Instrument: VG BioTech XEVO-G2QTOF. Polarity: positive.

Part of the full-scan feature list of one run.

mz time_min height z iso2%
185.964 0.76 3.2e2 - -
287.960 0.76 6.6e2 - -
468.917 0.76 6.3e2 - -
315.955 0.76 4.6e2 - -
413.932 0.76 4.5e2 - -
160.994 0.76 4.3e2 - -
423.964 0.76 2.9e2 - -
87.994 0.76 7.8e2 - -
470.907 0.76 4.4e2 - -
385.880 0.76 3.1e2 - -
314.953 0.76 7.1e2 - -
354.932 0.76 6.9e2 - -
240.921 0.76 3.1e2 - -
158.960 0.76 3.0e2 - -
113.013 0.76 3.0e2 - -
204.971 0.77 6.6e2 - -
298.942 0.77 4.2e2 - -
243.000 0.77 4.0e2 - -
316.957 0.77 3.3e2 - -
496.910 0.77 7.3e2 - -
610.886 0.77 6.2e2 - -
157.018 0.77 4.9e2 - -
611.885 0.77 4.2e2 - -
385.872 0.77 3.1e2 - -
219.986 0.77 7.4e2 - -
527.905 0.77 5.7e2 - -
149.953 0.77 3.7e2 - -
536.888 0.77 3.3e2 - -
125.989 0.77 3.3e2 - -
644.892 0.77 3.2e2 - -
271.947 0.77 5.1e2 - -
451.901 0.77 4.1e2 - -
614.876 0.77 3.2e2 - -
613.880 0.77 3.1e2 - -
125.987 0.77 4.3e2 - -
643.898 0.77 3.5e2 - -
219.983 0.78 4.8e2 - -
315.959 0.78 3.3e2 - -
130.088 0.78 3.2e2 - -
309.973 0.78 3.2e2 - -
288.954 0.78 4.3e2 - -
452.905 0.78 3.5e2 - -
116.984 0.78 3.3e2 - -
436.868 0.78 4.2e2 - -
434.844 0.79 6.6e2 1 53
352.884 0.79 7.1e2 - -
324.872 0.79 5.8e2 - -
353.885 0.79 3.0e2 - -
604.772 0.79 4.7e2 - -
304.892 0.79 5.0e2 - -
336.843 0.79 6.3e2 - -
686.728 0.79 5.5e2 1 -
472.814 0.79 5.1e2 - -
472.806 0.80 3.3e2 - -
574.751 0.80 7.8e2 1 -
740.685 0.80 4.3e2 - -
994.564 0.80 3.1e2 - -
406.821 0.80 6.9e2 - -
442.792 0.80 6.6e2 - -
908.584 0.80 3.2e2 - -
742.672 0.80 7.0e2 - -
358.837 0.80 4.0e2 - -
1162.496 0.80 3.4e2 - -
994.544 0.80 3.2e2 - -
1062.516 0.80 3.1e2 - -
740.663 0.80 5.2e2 - -
824.637 0.80 4.2e2 - -
543.721 0.81 3.6e2 - -
740.697 0.81 2.9e2 - -
882.578 0.81 4.8e2 - -
1089.484 0.81 4.2e2 - -
1049.498 0.81 4.1e2 - -
714.648 0.81 3.9e2 - -
1116.478 0.81 3.1e2 - -
796.599 0.81 6.3e2 - -
878.553 0.81 5.1e2 - -
462.757 0.81 5.0e2 - -
798.613 0.81 4.1e2 - -
530.751 0.81 3.1e2 - -
908.612 0.81 3.1e2 - -
1418.342 0.81 3.0e2 - -
712.639 0.81 6.5e2 - -
862.593 0.81 4.2e2 - -
1081.492 0.81 4.0e2 - -
1384.322 0.81 3.6e2 - -
1384.369 0.81 3.3e2 - -
1046.535 0.81 3.0e2 - -
1090.479 0.82 7.8e2 - -
1131.469 0.82 6.1e2 - -
1123.471 0.82 5.9e2 - -
1174.435 0.82 4.9e2 1 -
461.777 0.82 4.7e2 - -
948.562 0.82 3.7e2 - -
1175.460 0.82 3.5e2 - -
1250.403 0.82 3.3e2 1 -
864.615 0.82 3.1e2 - -
444.808 0.82 3.1e2 - -
1007.497 0.82 2.9e2 - -
882.564 0.82 6.0e2 - -
879.584 0.82 4.7e2 - -
1214.441 0.82 4.3e2 - -
1007.528 0.82 3.9e2 - -
956.556 0.82 3.8e2 - -
1302.368 0.82 3.7e2 - -
1216.416 0.82 7.5e2 - -
966.535 0.82 5.3e2 - -
1214.410 0.82 5.2e2 - -
1005.535 0.82 5.0e2 - -
921.564 0.82 4.7e2 - -
630.687 0.82 4.1e2 - -
321.877 0.82 4.1e2 - -
878.606 0.82 3.9e2 - -
1208.452 0.82 3.0e2 1 -
358.834 0.82 7.4e2 - -
444.795 0.82 7.2e2 - -
1468.311 0.82 5.7e2 1 -
610.718 0.82 5.7e2 - -
1049.486 0.82 5.4e2 - -
1384.345 0.82 5.3e2 - -
1218.408 0.82 5.3e2 - -
998.537 0.82 5.3e2 - -
778.648 0.82 5.2e2 - -
963.514 0.82 4.1e2 - -
1091.479 0.82 3.9e2 1 -
1040.503 0.82 3.9e2 - -
997.547 0.82 3.9e2 1 -
1124.480 0.82 3.7e2 - -
612.719 0.82 3.6e2 - -
881.580 0.82 3.5e2 - -
1030.516 0.82 3.5e2 - -
1088.493 0.82 3.0e2 - -
880.560 0.82 7.5e2 - -
1006.522 0.82 6.4e2 - -
694.673 0.82 6.2e2 - -
922.555 0.82 5.9e2 1 -
1050.499 0.82 5.8e2 - -
1298.379 0.82 5.7e2 1 94
1005.502 0.82 5.0e2 - -
1258.405 0.82 4.3e2 - -
913.569 0.82 4.3e2 - -
1386.339 0.82 3.9e2 - -
1089.459 0.82 3.4e2 - -
1038.516 0.82 3.2e2 - -
882.585 0.83 4.8e2 - -
965.523 0.83 4.4e2 - -
920.563 0.83 4.0e2 - -
610.734 0.83 3.7e2 - -
955.551 0.83 3.5e2 - -
1368.373 0.83 3.4e2 - -
1292.383 0.83 3.3e2 - -
946.562 0.83 5.6e2 - -
1089.489 0.83 5.4e2 - -
276.870 0.83 5.0e2 - -
1343.374 0.83 3.2e2 - -
1000.502 0.83 6.7e2 1 -
601.764 0.83 5.3e2 - -
999.514 0.83 3.7e2 - -
1257.407 0.83 3.5e2 - -
1210.414 0.83 3.5e2 - -
958.519 0.83 3.9e2 1 -
916.540 0.83 3.7e2 - -
956.537 0.83 3.6e2 - -
1040.481 0.83 3.5e2 - -
618.665 0.83 6.0e2 - -
545.740 0.83 5.4e2 - -
1122.435 0.83 4.0e2 - -
517.801 0.83 3.9e2 - -
786.604 0.83 3.8e2 - -
517.809 0.84 7.1e2 - -
376.802 0.84 6.0e2 - -
870.557 0.84 4.5e2 - -
358.831 0.84 4.1e2 - -
349.890 0.84 7.6e2 - -
702.637 0.84 5.3e2 - -
516.727 0.84 4.7e2 - -
996.514 0.84 3.2e2 - -
700.624 0.84 7.7e2 - -
702.624 0.84 6.3e2 - -
952.515 0.84 5.6e2 - -
880.585 0.84 5.3e2 - -
235.912 0.84 4.1e2 - -
319.869 0.84 3.9e2 - -
517.819 0.84 3.8e2 - -
616.672 0.84 7.1e2 - -
452.739 0.84 5.9e2 - -
364.776 0.84 4.9e2 - -
380.776 0.84 3.1e2 - -
618.669 0.84 7.4e2 - -
390.916 0.84 5.8e2 - -
944.472 0.84 5.3e2 - -
364.784 0.84 4.6e2 - -
351.878 0.84 3.7e2 - -
591.739 0.84 3.7e2 - -
786.575 0.84 3.7e2 - -
438.710 0.84 6.6e2 - -
331.875 0.84 6.4e2 - -
608.639 0.84 4.2e2 - -
339.856 0.84 4.1e2 - -
432.771 0.84 3.1e2 - -
198.855 0.85 6.8e2 - -
